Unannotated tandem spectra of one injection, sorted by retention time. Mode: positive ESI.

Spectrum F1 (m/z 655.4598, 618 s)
355.193 / 100, 337.182 / 73, 338.185 / 24, 356.194 / 21, 373.204 / 9, 335.168 / 8, 353.195 / 7, 655.457 / 6, 339.183 / 6, 285.243 / 5, 354.196 / 5, 336.180 / 4, 299.114 / 4, 357.195 / 3, 374.202 / 3, 346.274 / 2, 156.978 / 2, 333.170 / 2

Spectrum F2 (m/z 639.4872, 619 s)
339.221 / 100, 357.231 / 86, 375.241 / 33, 639.486 / 18, 340.224 / 18, 321.212 / 18, 358.233 / 14, 346.272 / 14, 319.225 / 13, 376.244 / 11, 359.236 / 8, 165.091 / 6, 322.214 / 4, 341.215 / 4, 337.181 / 4, 342.213 / 4, 336.304 / 4, 355.189 / 3

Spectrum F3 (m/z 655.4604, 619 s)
355.192 / 100, 337.183 / 65, 338.185 / 21, 356.194 / 15, 335.169 / 7, 285.242 / 6, 655.455 / 5, 339.186 / 5, 357.200 / 5, 353.190 / 5, 336.174 / 4, 346.271 / 3, 351.167 / 3, 373.201 / 3, 170.995 / 3, 286.245 / 3, 354.190 / 3, 299.116 / 3

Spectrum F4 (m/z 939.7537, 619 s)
639.488 / 100, 640.489 / 42, 357.231 / 39, 339.221 / 23, 375.241 / 17, 641.487 / 12, 358.233 / 9, 376.244 / 4, 340.226 / 2, 637.470 / 2, 643.482 / 2, 321.211 / 2, 642.469 / 1, 642.490 / 1, 359.235 / 1, 355.215 / 1, 641.603 / 1

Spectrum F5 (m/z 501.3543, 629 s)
501.355 / 100, 499.379 / 11, 499.339 / 10, 469.354 / 7, 138.109 / 6, 321.196 / 6, 221.154 / 6, 230.157 / 5, 350.276 / 5, 411.154 / 5, 253.139 / 5, 437.408 / 5, 441.275 / 5, 254.917 / 5, 133.087 / 5, 207.130 / 5, 233.197 / 5, 293.162 / 5

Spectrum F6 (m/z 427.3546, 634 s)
165.091 / 100, 205.119 / 22, 327.228 / 21, 355.262 / 15, 119.085 / 15, 327.173 / 12, 166.095 / 12, 120.079 / 11, 356.264 / 11, 163.072 / 11, 187.148 / 10, 127.072 / 10, 225.160 / 9, 233.125 / 9, 353.169 / 9, 138.132 / 9, 425.321 / 9, 133.099 / 8

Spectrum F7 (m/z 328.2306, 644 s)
328.232 / 100, 326.379 / 29, 126.099 / 21, 142.000 / 20, 150.965 / 19, 152.073 / 19, 243.191 / 19, 137.132 / 18, 111.076 / 18, 137.090 / 18, 180.962 / 18, 201.166 / 18, 205.158 / 18, 105.067 / 17, 314.079 / 17, 198.051 / 17, 286.314 / 17, 147.102 / 16

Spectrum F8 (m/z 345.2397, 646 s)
121.064 / 100, 138.090 / 14, 144.079 / 14, 103.054 / 12, 228.230 / 11, 95.085 / 11, 163.072 / 9, 134.104 / 8, 258.039 / 8, 91.071 / 8, 125.137 / 8, 145.085 / 7, 159.115 / 7, 211.039 / 7, 298.722 / 7, 220.050 / 7, 289.103 / 7, 135.045 / 7

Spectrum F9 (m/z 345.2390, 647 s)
121.064 / 100, 138.088 / 18, 103.054 / 16, 144.080 / 15, 343.226 / 15, 195.136 / 11, 103.041 / 10, 217.100 / 10, 207.150 / 10, 153.034 / 9, 268.147 / 9, 317.099 / 9, 110.110 / 9, 127.057 / 9, 157.065 / 9, 175.143 / 9, 93.069 / 9, 146.118 / 9

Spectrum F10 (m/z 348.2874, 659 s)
348.289 / 100, 179.164 / 10, 188.063 / 9, 194.928 / 8, 142.078 / 8, 179.138 / 8, 146.958 / 7, 144.071 / 7, 208.104 / 7, 346.163 / 7, 201.135 / 7, 123.045 / 7, 158.026 / 7, 225.118 / 6, 96.068 / 6, 104.092 / 6, 217.000 / 6, 230.072 / 6

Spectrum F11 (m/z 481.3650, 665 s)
481.365 / 100, 348.289 / 31, 364.248 / 19, 199.021 / 17, 250.114 / 17, 451.368 / 17, 195.028 / 16, 397.316 / 15, 360.121 / 15, 171.118 / 14, 384.305 / 14, 183.158 / 13, 322.048 / 13, 173.006 / 13, 268.179 / 13, 193.087 / 12, 191.175 / 12, 215.971 / 12

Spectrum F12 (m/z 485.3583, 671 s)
485.359 / 100, 240.058 / 16, 135.077 / 13, 121.066 / 13, 363.205 / 13, 224.043 / 12, 284.129 / 12, 313.171 / 12, 467.318 / 12, 155.974 / 12, 420.326 / 12, 317.177 / 11, 468.394 / 11, 199.150 / 11, 387.006 / 11, 418.213 / 11, 291.086 / 11, 441.225 / 11

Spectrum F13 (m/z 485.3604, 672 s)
485.359 / 100, 348.257 / 14, 482.369 / 14, 285.175 / 10, 116.060 / 9, 185.098 / 9, 223.047 / 9, 483.348 / 9, 129.893 / 8, 281.035 / 8, 482.825 / 8, 323.266 / 8, 141.073 / 8, 225.070 / 8, 296.213 / 8, 273.173 / 8, 411.243 / 8, 145.108 / 7

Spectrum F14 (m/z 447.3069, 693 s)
447.308 / 100, 349.276 / 30, 149.010 / 18, 212.088 / 17, 124.045 / 16, 281.188 / 16, 321.203 / 15, 206.024 / 14, 151.043 / 14, 185.117 / 13, 155.121 / 13, 277.080 / 13, 163.038 / 13, 191.098 / 13, 287.228 / 13, 346.266 / 13, 205.129 / 12, 151.077 / 12

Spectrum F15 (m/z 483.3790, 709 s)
483.380 / 100, 481.362 / 35, 453.367 / 23, 451.355 / 12, 321.270 / 11, 319.191 / 11, 349.263 / 8, 454.375 / 7, 399.330 / 7, 97.068 / 7, 208.104 / 7, 481.426 / 7, 348.952 / 7, 277.066 / 6, 193.078 / 6, 99.942 / 6, 452.356 / 6, 305.706 / 6

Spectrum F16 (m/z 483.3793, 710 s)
483.380 / 100, 481.367 / 16, 453.369 / 12, 349.269 / 7, 202.083 / 6, 140.065 / 6, 151.139 / 5, 452.359 / 5, 165.092 / 5, 481.326 / 4, 100.041 / 4, 143.108 / 4, 222.125 / 4, 239.110 / 4, 244.184 / 4, 369.097 / 4, 153.068 / 4, 283.054 / 4

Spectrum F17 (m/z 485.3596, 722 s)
485.358 / 100, 483.365 / 11, 147.136 / 7, 131.053 / 7, 140.065 / 6, 357.229 / 6, 183.118 / 6, 314.213 / 6, 172.987 / 6, 382.098 / 6, 482.360 / 6, 168.003 / 6, 236.251 / 6, 301.253 / 6, 120.082 / 6, 206.124 / 6, 225.082 / 6, 449.442 / 6

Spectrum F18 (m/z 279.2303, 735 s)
149.022 / 100, 134.096 / 33, 150.025 / 26, 121.028 / 17, 234.128 / 15, 121.065 / 14, 186.123 / 12, 131.092 / 10, 210.162 / 10, 196.062 / 10, 211.135 / 9, 151.034 / 9, 109.103 / 9, 173.047 / 9, 141.101 / 8, 191.083 / 8, 195.973 / 8, 165.123 / 8

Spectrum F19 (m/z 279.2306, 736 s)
149.022 / 100, 134.096 / 55, 150.026 / 12, 121.026 / 12, 119.081 / 9, 151.027 / 9, 170.100 / 9, 137.962 / 8, 106.069 / 8, 220.020 / 7, 250.156 / 7, 178.077 / 7, 133.100 / 7, 191.098 / 7, 121.099 / 7, 137.095 / 7, 148.131 / 7, 210.130 / 7

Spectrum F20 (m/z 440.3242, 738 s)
440.326 / 100, 174.987 / 18, 161.094 / 16, 165.085 / 16, 158.028 / 16, 327.221 / 15, 402.297 / 14, 306.290 / 14, 305.281 / 12, 378.373 / 12, 173.097 / 12, 185.065 / 12, 257.168 / 12, 203.090 / 11, 172.987 / 11, 190.170 / 11, 165.130 / 10, 242.130 / 10

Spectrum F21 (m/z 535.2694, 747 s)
535.270 / 100, 507.274 / 15, 447.219 / 7, 508.276 / 7, 433.197 / 6, 419.234 / 6, 434.243 / 5, 506.240 / 5, 435.255 / 4, 351.283 / 4, 149.137 / 3, 252.918 / 3, 308.982 / 3, 348.778 / 3, 341.235 / 3, 481.249 / 3, 463.285 / 3, 533.251 / 3

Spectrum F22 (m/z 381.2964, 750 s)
189.004 / 100, 185.009 / 97, 170.994 / 92, 174.987 / 64, 131.000 / 62, 191.003 / 47, 187.003 / 43, 169.029 / 41, 153.020 / 40, 199.026 / 39, 201.021 / 39, 167.036 / 37, 143.001 / 35, 156.983 / 33, 155.033 / 33, 199.001 / 32, 203.020 / 32, 339.182 / 31

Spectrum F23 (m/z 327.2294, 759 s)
327.227 / 100, 95.088 / 12, 123.120 / 11, 149.100 / 10, 146.036 / 9, 161.094 / 9, 163.154 / 9, 182.151 / 8, 202.867 / 8, 159.115 / 8, 175.006 / 8, 141.127 / 8, 193.878 / 8, 219.090 / 8, 107.061 / 7, 289.911 / 7, 253.994 / 7, 325.204 / 7

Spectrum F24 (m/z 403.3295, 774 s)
403.331 / 100, 357.324 / 24, 207.111 / 22, 248.977 / 15, 105.065 / 14, 355.818 / 14, 137.076 / 13, 167.075 / 13, 225.136 / 13, 133.068 / 13, 205.010 / 13, 296.162 / 13, 356.017 / 13, 380.251 / 13, 285.813 / 13, 367.346 / 13, 389.194 / 13, 343.103 / 12

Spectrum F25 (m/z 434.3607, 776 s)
306.278 / 100, 307.281 / 20, 324.290 / 13, 169.139 / 7, 174.988 / 7, 154.122 / 6, 99.054 / 6, 151.082 / 5, 308.282 / 5, 202.131 / 5, 229.012 / 5, 94.006 / 5, 119.086 / 5, 141.000 / 5, 171.001 / 5, 307.234 / 5, 341.103 / 5, 307.153 / 4

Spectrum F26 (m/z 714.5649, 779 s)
306.278 / 100, 319.238 / 40, 324.288 / 33, 337.253 / 22, 295.209 / 21, 309.257 / 21, 307.281 / 21, 711.498 / 20, 224.168 / 16, 191.134 / 15, 653.754 / 15, 295.861 / 15, 712.520 / 14, 209.129 / 14, 324.149 / 14, 678.579 / 14, 321.136 / 14, 414.312 / 13

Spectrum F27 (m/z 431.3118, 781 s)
165.090 / 100, 166.094 / 25, 306.278 / 16, 431.313 / 12, 137.096 / 11, 151.074 / 10, 179.105 / 10, 205.121 / 9, 163.114 / 7, 166.116 / 7, 167.097 / 7, 135.077 / 6, 138.102 / 5, 119.086 / 5, 329.258 / 5, 201.000 / 5, 259.101 / 5, 185.133 / 5

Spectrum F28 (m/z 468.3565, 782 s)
468.356 / 100, 305.280 / 14, 186.065 / 14, 430.268 / 12, 301.142 / 11, 131.085 / 9, 142.985 / 9, 120.088 / 9, 367.194 / 9, 284.813 / 8, 185.009 / 8, 269.111 / 8, 108.067 / 8, 212.117 / 8, 158.076 / 8, 327.231 / 8, 357.196 / 8, 273.169 / 8

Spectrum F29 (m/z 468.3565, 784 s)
468.352 / 100, 186.065 / 34, 140.008 / 16, 466.332 / 16, 285.215 / 15, 287.196 / 14, 188.065 / 14, 140.067 / 14, 153.051 / 13, 305.281 / 13, 185.014 / 13, 190.014 / 13, 239.031 / 13, 261.091 / 12, 151.146 / 12, 189.003 / 12, 409.314 / 12, 281.875 / 11

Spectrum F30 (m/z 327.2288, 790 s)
327.228 / 100, 256.261 / 32, 285.279 / 24, 229.213 / 13, 265.248 / 12, 153.060 / 11, 201.174 / 10, 257.267 / 10, 137.127 / 10, 165.115 / 10, 148.127 / 10, 303.284 / 10, 187.869 / 9, 243.269 / 9, 189.007 / 8, 139.113 / 8, 116.106 / 8, 123.075 / 8

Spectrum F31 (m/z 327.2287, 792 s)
327.227 / 100, 256.262 / 54, 257.262 / 21, 285.276 / 20, 286.276 / 16, 325.211 / 16, 102.092 / 16, 165.115 / 14, 144.137 / 13, 158.153 / 11, 255.190 / 11, 159.112 / 10, 261.893 / 10, 127.977 / 10, 325.172 / 10, 194.105 / 10, 98.961 / 10, 117.090 / 10

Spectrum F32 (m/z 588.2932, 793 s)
301.154 / 100, 288.146 / 24, 302.158 / 18, 299.138 / 8, 289.149 / 5, 588.294 / 4, 273.122 / 3, 273.160 / 3, 464.216 / 3, 300.144 / 2, 515.263 / 2, 303.159 / 2, 286.134 / 1, 229.137 / 1, 343.163 / 1, 586.276 / 1, 228.123 / 1, 290.153 / 1

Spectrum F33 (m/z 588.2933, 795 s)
301.154 / 100, 288.146 / 23, 302.158 / 17, 289.149 / 5, 299.138 / 4, 588.293 / 3, 273.123 / 3, 273.159 / 2, 515.262 / 2, 303.160 / 2, 300.142 / 2, 464.218 / 1

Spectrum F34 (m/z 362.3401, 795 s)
362.341 / 100, 109.102 / 24, 289.250 / 12, 306.272 / 11, 223.124 / 9, 179.028 / 9, 151.156 / 9, 121.027 / 9, 138.091 / 9, 302.264 / 9, 140.099 / 9, 96.044 / 8, 225.079 / 8, 268.097 / 8, 222.199 / 8, 346.218 / 8, 149.132 / 8, 164.075 / 8

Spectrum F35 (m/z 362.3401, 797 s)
362.340 / 100, 135.117 / 25, 109.098 / 24, 105.071 / 15, 289.240 / 13, 297.137 / 10, 97.103 / 10, 251.920 / 10, 103.054 / 9, 107.896 / 9, 249.085 / 9, 251.220 / 9, 264.239 / 9, 279.088 / 9, 135.079 / 9, 167.129 / 9, 241.140 / 9, 95.086 / 8

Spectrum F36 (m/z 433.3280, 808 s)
431.178 / 100, 433.326 / 86, 308.293 / 43, 191.107 / 31, 431.281 / 23, 390.328 / 16, 416.157 / 14, 305.244 / 14, 49.966 / 13, 151.073 / 13, 335.293 / 13, 241.048 / 13, 149.985 / 13, 295.301 / 12, 415.150 / 12, 205.118 / 12, 240.083 / 11, 357.177 / 11

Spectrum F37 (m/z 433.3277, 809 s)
431.177 / 100, 191.107 / 28, 433.327 / 24, 151.074 / 23, 308.298 / 21, 431.275 / 17, 164.083 / 15, 253.193 / 11, 163.073 / 10, 250.034 / 10, 177.092 / 10, 415.148 / 9, 70.942 / 8, 157.095 / 8, 416.149 / 8, 419.153 / 8, 86.056 / 7, 431.320 / 7

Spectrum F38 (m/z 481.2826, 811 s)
481.282 / 100, 315.133 / 10, 394.917 / 9, 332.915 / 8, 204.063 / 8, 352.239 / 8, 391.229 / 8, 109.101 / 8, 140.067 / 7, 162.903 / 7, 121.099 / 7, 169.046 / 7, 243.139 / 7, 112.050 / 7, 364.202 / 7, 431.190 / 7, 148.075 / 7, 229.211 / 7

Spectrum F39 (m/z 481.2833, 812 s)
481.282 / 100, 222.069 / 10, 343.216 / 9, 353.247 / 9, 250.974 / 9, 478.336 / 9, 337.037 / 8, 460.290 / 8, 394.033 / 8, 220.870 / 8, 414.470 / 8, 186.998 / 8, 212.164 / 8, 225.097 / 8, 267.132 / 8, 287.358 / 8, 139.998 / 8, 266.934 / 8

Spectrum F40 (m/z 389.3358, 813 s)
149.023 / 100, 335.234 / 25, 387.240 / 18, 353.243 / 17, 145.103 / 17, 168.099 / 12, 302.133 / 11, 273.153 / 11, 103.052 / 11, 265.206 / 11, 168.035 / 10, 345.219 / 10, 89.017 / 10, 169.098 / 10, 195.150 / 10, 234.157 / 10, 387.369 / 10, 185.130 / 10

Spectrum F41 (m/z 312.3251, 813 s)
312.325 / 100, 310.308 / 15, 117.114 / 13, 266.119 / 12, 145.102 / 11, 254.155 / 11, 175.072 / 10, 135.118 / 10, 105.067 / 10, 163.145 / 10, 190.124 / 10, 209.083 / 10, 95.086 / 9, 173.097 / 9, 245.182 / 9, 123.122 / 9, 136.087 / 9, 139.111 / 9

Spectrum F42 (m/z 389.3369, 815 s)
149.023 / 100, 150.022 / 26, 389.337 / 26, 211.149 / 23, 184.887 / 20, 271.170 / 14, 142.080 / 13, 224.090 / 13, 62.006 / 13, 301.217 / 13, 146.072 / 12, 253.159 / 12, 373.260 / 12, 387.138 / 12, 181.095 / 12, 201.165 / 12, 213.165 / 12, 225.127 / 12

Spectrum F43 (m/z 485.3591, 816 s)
485.360 / 100, 482.301 / 8, 483.377 / 7, 327.223 / 7, 159.082 / 7, 277.129 / 7, 256.064 / 7, 95.088 / 7, 380.123 / 6, 106.035 / 6, 249.145 / 6, 437.262 / 6, 343.222 / 6, 194.157 / 6, 300.036 / 6, 368.685 / 6, 413.139 / 6, 179.076 / 6

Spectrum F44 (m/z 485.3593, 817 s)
485.359 / 100, 326.279 / 23, 483.380 / 23, 483.273 / 14, 191.123 / 13, 268.300 / 12, 338.674 / 12, 315.098 / 11, 483.332 / 11, 259.097 / 11, 214.932 / 10, 386.314 / 10, 406.676 / 10, 271.975 / 10, 221.926 / 10, 265.131 / 10, 205.073 / 9, 296.288 / 9

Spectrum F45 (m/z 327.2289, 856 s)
327.230 / 100, 115.964 / 16, 215.888 / 12, 238.876 / 10, 243.885 / 10, 210.886 / 9, 222.862 / 8, 235.895 / 8, 133.973 / 8, 245.879 / 8, 230.868 / 7, 233.902 / 7, 325.217 / 7, 323.766 / 6, 220.867 / 6, 251.906 / 5, 100.960 / 5, 108.042 / 5

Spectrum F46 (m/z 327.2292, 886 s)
327.230 / 100, 325.212 / 25, 217.885 / 16, 235.891 / 16, 220.868 / 15, 243.887 / 15, 192.874 / 14, 233.898 / 13, 238.879 / 12, 98.959 / 12, 212.877 / 11, 228.889 / 10, 186.219 / 10, 221.868 / 10, 126.969 / 9, 230.865 / 9, 261.891 / 9, 234.899 / 9

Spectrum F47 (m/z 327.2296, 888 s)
327.229 / 100, 325.214 / 19, 233.900 / 12, 228.892 / 10, 192.873 / 10, 217.884 / 10, 212.878 / 8, 234.902 / 8, 210.886 / 8, 222.858 / 8, 263.895 / 8, 115.960 / 8, 98.961 / 7, 261.893 / 7, 243.876 / 7, 186.223 / 7, 124.085 / 7, 262.895 / 7

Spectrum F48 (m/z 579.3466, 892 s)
579.347 / 100, 327.225 / 18, 190.980 / 17, 577.349 / 15, 243.083 / 14, 209.123 / 13, 537.162 / 13, 261.133 / 12, 209.195 / 12, 577.422 / 11, 177.118 / 11, 225.061 / 11, 245.145 / 11, 189.004 / 11, 265.250 / 11, 343.221 / 11, 538.171 / 11, 184.077 / 10

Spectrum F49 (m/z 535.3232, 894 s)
535.320 / 100, 318.792 / 25, 426.791 / 18, 415.806 / 18, 471.801 / 14, 301.209 / 14, 158.961 / 14, 381.797 / 13, 336.804 / 12, 363.798 / 12, 337.825 / 11, 435.058 / 11, 325.812 / 11, 399.147 / 10, 150.102 / 10, 516.717 / 10, 184.077 / 10, 532.361 / 10

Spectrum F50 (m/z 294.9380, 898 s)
115.964 / 100, 117.959 / 69, 119.955 / 28, 133.971 / 14, 211.952 / 13, 247.964 / 11, 229.955 / 11, 233.952 / 11, 100.982 / 10, 263.109 / 9, 230.968 / 9, 293.213 / 9, 186.086 / 9, 239.083 / 9, 125.110 / 8, 117.846 / 8, 97.957 / 8, 251.138 / 8

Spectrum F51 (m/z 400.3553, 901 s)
400.356 / 100, 398.334 / 13, 110.077 / 10, 288.165 / 9, 172.137 / 9, 113.094 / 8, 188.003 / 8, 229.048 / 8, 160.109 / 8, 175.027 / 8, 217.053 / 8, 398.222 / 8, 116.974 / 8, 175.045 / 8, 284.259 / 8, 190.977 / 8, 244.175 / 8, 233.091 / 7

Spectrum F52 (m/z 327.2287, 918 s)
327.229 / 100, 192.871 / 23, 325.211 / 19, 115.963 / 19, 243.885 / 17, 215.885 / 15, 210.882 / 13, 251.910 / 13, 233.902 / 12, 212.882 / 10, 232.864 / 10, 222.864 / 10, 220.874 / 10, 235.892 / 9, 264.889 / 9, 194.871 / 9, 186.224 / 8, 240.879 / 7

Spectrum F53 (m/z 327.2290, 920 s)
327.229 / 100, 215.889 / 30, 238.875 / 27, 325.215 / 23, 261.894 / 21, 256.888 / 20, 192.875 / 17, 233.900 / 17, 202.864 / 16, 261.143 / 15, 243.884 / 14, 253.903 / 13, 126.968 / 13, 116.971 / 12, 239.880 / 12, 115.962 / 12, 240.876 / 12, 220.873 / 11

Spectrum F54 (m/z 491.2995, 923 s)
491.299 / 100, 489.302 / 28, 158.962 / 26, 365.152 / 23, 489.337 / 16, 323.098 / 15, 354.191 / 13, 322.241 / 12, 318.129 / 12, 210.130 / 12, 211.088 / 12, 404.195 / 12, 176.065 / 12, 215.833 / 12, 221.145 / 11, 234.145 / 11, 243.080 / 11, 335.080 / 11

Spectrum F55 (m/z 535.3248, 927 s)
535.322 / 100, 363.787 / 27, 336.800 / 25, 265.028 / 18, 426.803 / 14, 360.929 / 13, 469.225 / 13, 496.009 / 13, 314.827 / 12, 298.946 / 12, 428.817 / 12, 460.282 / 12, 318.795 / 12, 471.795 / 12, 431.265 / 11, 170.056 / 11, 333.173 / 11, 325.124 / 11

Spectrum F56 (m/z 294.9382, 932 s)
115.963 / 100, 117.959 / 85, 119.955 / 37, 229.964 / 30, 133.974 / 29, 231.951 / 19, 293.135 / 16, 211.948 / 11, 124.970 / 11, 116.976 / 10, 219.205 / 10, 161.104 / 9, 293.240 / 9, 139.073 / 9, 247.963 / 9, 263.161 / 9, 115.934 / 9, 158.963 / 9

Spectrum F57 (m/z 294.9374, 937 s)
115.963 / 100, 117.961 / 73, 229.956 / 22, 211.943 / 14, 119.955 / 12, 117.909 / 11, 136.073 / 11, 150.058 / 11, 135.980 / 10, 137.099 / 10, 208.026 / 10, 228.861 / 10, 251.078 / 10, 195.962 / 10, 101.076 / 9, 239.141 / 9, 240.151 / 9, 167.016 / 9

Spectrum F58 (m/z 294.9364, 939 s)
115.964 / 100, 117.960 / 60, 229.956 / 25, 119.954 / 25, 211.946 / 20, 158.965 / 15, 247.967 / 11, 121.952 / 9, 170.089 / 7, 127.950 / 7, 160.988 / 7, 184.201 / 7, 212.952 / 7, 157.991 / 7, 96.917 / 7, 135.969 / 7, 268.162 / 7, 96.934 / 7

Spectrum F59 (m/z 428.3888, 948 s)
428.387 / 100, 293.207 / 14, 169.033 / 13, 131.001 / 13, 161.127 / 13, 132.981 / 13, 315.201 / 13, 157.123 / 12, 139.122 / 12, 241.066 / 12, 323.284 / 12, 426.290 / 11, 194.129 / 11, 245.067 / 11, 159.966 / 11, 187.009 / 11, 316.193 / 11, 359.159 / 11

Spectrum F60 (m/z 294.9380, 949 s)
117.958 / 100, 115.964 / 100, 158.965 / 23, 211.950 / 23, 133.971 / 18, 247.965 / 17, 119.957 / 15, 116.975 / 13, 145.969 / 13, 255.965 / 13, 164.148 / 13, 90.974 / 12, 119.997 / 11, 229.958 / 11, 185.969 / 10, 135.967 / 10, 270.031 / 10, 154.014 / 10

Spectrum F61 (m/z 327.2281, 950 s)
327.228 / 100, 233.898 / 29, 215.887 / 21, 325.213 / 16, 115.964 / 16, 210.882 / 14, 230.867 / 12, 243.886 / 12, 263.884 / 11, 261.894 / 11, 217.885 / 10, 232.867 / 9, 220.870 / 9, 235.905 / 9, 221.869 / 9, 216.889 / 9, 222.862 / 9, 202.869 / 8

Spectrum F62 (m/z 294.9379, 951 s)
115.963 / 100, 133.973 / 45, 158.964 / 30, 211.944 / 29, 117.959 / 29, 229.958 / 25, 231.949 / 19, 119.954 / 18, 293.230 / 13, 158.989 / 11, 247.966 / 11, 257.178 / 10, 199.116 / 10, 205.112 / 10, 70.962 / 10, 116.955 / 10, 134.985 / 10, 237.114 / 10

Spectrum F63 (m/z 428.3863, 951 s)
428.387 / 100, 158.961 / 14, 225.079 / 12, 189.010 / 11, 199.040 / 11, 267.047 / 10, 355.331 / 9, 425.308 / 9, 384.772 / 8, 161.096 / 8, 330.207 / 8, 426.296 / 8, 150.977 / 8, 415.392 / 8, 255.224 / 7, 176.983 / 7, 320.861 / 7, 332.382 / 7

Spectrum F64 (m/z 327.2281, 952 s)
327.228 / 100, 233.901 / 39, 261.894 / 39, 325.209 / 32, 202.864 / 23, 116.973 / 22, 158.963 / 18, 220.867 / 17, 186.219 / 16, 228.894 / 15, 215.888 / 14, 126.965 / 14, 210.888 / 13, 230.870 / 13, 192.871 / 12, 235.901 / 12, 238.876 / 12, 217.886 / 12

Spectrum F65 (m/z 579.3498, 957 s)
579.348 / 100, 415.283 / 15, 171.872 / 10, 327.225 / 9, 414.271 / 9, 168.037 / 9, 335.145 / 9, 343.229 / 9, 279.205 / 8, 357.774 / 8, 430.122 / 8, 191.051 / 8, 236.025 / 8, 175.032 / 7, 443.147 / 7, 576.500 / 7, 192.993 / 7, 499.272 / 7

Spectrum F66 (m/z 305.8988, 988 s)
172.861 / 100, 190.872 / 75, 208.882 / 50, 226.894 / 49, 179.880 / 46, 200.864 / 41, 162.874 / 31, 202.867 / 30, 218.874 / 28, 228.880 / 22, 235.867 / 22, 245.861 / 20, 282.885 / 20, 246.866 / 18, 264.873 / 18, 143.858 / 18, 173.866 / 18, 236.876 / 18

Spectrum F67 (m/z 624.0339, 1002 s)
622.029 / 100, 540.006 / 13, 477.990 / 6, 558.016 / 6, 475.993 / 5, 393.971 / 5, 413.975 / 4, 331.952 / 4, 415.971 / 3, 455.987 / 3, 624.033 / 3, 541.009 / 3, 457.981 / 2, 289.941 / 2, 269.938 / 2, 478.990 / 2, 351.958 / 1, 329.954 / 1

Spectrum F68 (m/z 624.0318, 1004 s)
622.029 / 100, 540.006 / 14, 558.016 / 7, 477.989 / 6, 624.032 / 4, 475.992 / 3, 393.970 / 3, 455.988 / 3, 413.974 / 2, 541.011 / 2, 289.943 / 2, 351.958 / 2, 331.956 / 2, 329.957 / 2, 559.016 / 1, 248.979 / 1, 476.991 / 1, 353.955 / 1

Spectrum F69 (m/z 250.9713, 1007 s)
115.959 / 100, 133.970 / 27, 113.964 / 10, 188.965 / 8, 117.958 / 6, 167.006 / 6, 177.916 / 6, 108.993 / 6, 153.908 / 5, 193.087 / 5, 179.955 / 5, 190.872 / 5, 93.946 / 5, 114.962 / 5, 134.973 / 5, 174.095 / 5, 220.903 / 5, 247.957 / 5

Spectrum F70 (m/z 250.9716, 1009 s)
115.959 / 100, 133.970 / 43, 117.959 / 22, 97.992 / 21, 113.964 / 11, 109.929 / 11, 114.966 / 10, 174.945 / 10, 207.158 / 10, 214.911 / 10, 207.032 / 10, 138.909 / 9, 229.040 / 9, 149.904 / 9, 172.906 / 9, 187.891 / 9, 192.913 / 9, 193.026 / 9

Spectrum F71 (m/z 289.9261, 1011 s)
115.959 / 100, 133.967 / 30, 174.897 / 19, 171.031 / 14, 198.110 / 13, 158.025 / 13, 156.891 / 13, 147.886 / 12, 203.876 / 12, 191.881 / 12, 189.007 / 11, 131.971 / 11, 192.979 / 11, 203.022 / 11, 98.974 / 10, 84.957 / 10, 173.015 / 10, 227.957 / 10

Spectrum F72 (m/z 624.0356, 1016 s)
622.029 / 100, 540.005 / 16, 477.988 / 6, 475.992 / 5, 558.017 / 5, 393.969 / 4, 624.033 / 3, 413.978 / 3, 415.970 / 3, 455.986 / 2, 289.943 / 2, 331.950 / 2, 373.962 / 2, 457.981 / 2, 353.954 / 2, 541.005 / 2, 395.963 / 1, 269.938 / 1

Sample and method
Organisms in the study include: Homo sapiens, Rattus norvegicus
Mass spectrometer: maXis
Preparation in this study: Stool extracts, C18 reversed-phase UHPLC, Bruker maXis Impact QTOF, positive polarity LC-MS/MS.
Method: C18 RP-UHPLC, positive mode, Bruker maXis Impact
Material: stool
Dataset: Global Stool Dataset - C18-LC-MS/MS Positive polarity
